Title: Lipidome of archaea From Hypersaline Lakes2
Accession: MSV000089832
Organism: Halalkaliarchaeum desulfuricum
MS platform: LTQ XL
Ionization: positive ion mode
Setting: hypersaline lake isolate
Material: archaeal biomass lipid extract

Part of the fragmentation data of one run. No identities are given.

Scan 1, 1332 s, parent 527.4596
[509.4102] 16
[454.3969] 6
[453.3737] 36
[355.3367] 9
[337.4115] 10
[247.1682] 13
[229.1157] 8
[173.1005] 100
[154.9427] 25
[141.0900] 5

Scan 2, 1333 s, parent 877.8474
[803.7689] 31
[723.5215] 45
[598.5555] 15
[597.6334] 59
[528.4479] 54
[527.4623] 100
[443.5044] 41
[427.3472] 17
[357.2347] 15
[211.0608] 18

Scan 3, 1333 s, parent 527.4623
[509.3688] 10
[453.4555] 40
[435.1787] 5
[338.3911] 8
[247.1444] 18
[211.0897] 11
[183.0819] 7
[173.0627] 100
[155.0800] 27
[127.1655] 9

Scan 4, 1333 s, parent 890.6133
[888.8748] 10
[887.7800] 10
[873.8333] 13
[872.6830] 41
[871.6621] 100
[869.9370] 5
[853.0358] 3
[635.7950] 3
[549.6473] 7
[527.2735] 3

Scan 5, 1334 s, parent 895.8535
[895.8647] 48
[893.8578] 71
[877.8077] 16
[743.7643] 27
[742.8819] 53
[741.8979] 100
[741.0303] 21
[739.8066] 26
[549.5134] 8
[457.4146] 17

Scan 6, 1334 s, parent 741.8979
[739.7999] 100

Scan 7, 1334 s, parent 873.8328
[791.6967] 10
[701.8259] 18
[700.8790] 8
[699.7349] 13
[665.5029] 8
[528.4960] 20
[527.4783] 100
[453.4225] 11
[403.4324] 24
[345.4072] 10

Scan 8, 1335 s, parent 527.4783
[509.4351] 6
[454.3297] 14
[453.4149] 26
[435.4738] 8
[247.0942] 15
[229.0916] 4
[211.1194] 4
[173.0727] 100
[155.1038] 26
[137.1116] 3

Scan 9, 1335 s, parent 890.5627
[888.8621] 13
[887.8510] 28
[873.7575] 13
[872.7398] 78
[871.6833] 100
[871.0593] 13
[869.8184] 6
[864.5089] 5
[737.9361] 15
[549.6019] 32

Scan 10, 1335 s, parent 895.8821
[893.8789] 94
[878.8604] 8
[877.8150] 14
[743.8516] 24
[742.9009] 50
[741.9158] 100
[741.1551] 38
[739.8207] 34
[549.4755] 12
[457.5234] 16

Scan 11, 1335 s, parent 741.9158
[739.8759] 100

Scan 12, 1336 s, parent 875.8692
[799.7116] 10
[791.7215] 11
[701.8779] 22
[665.4961] 8
[593.4392] 9
[528.4440] 27
[527.4496] 100
[509.4643] 8
[453.2884] 11
[373.3412] 11
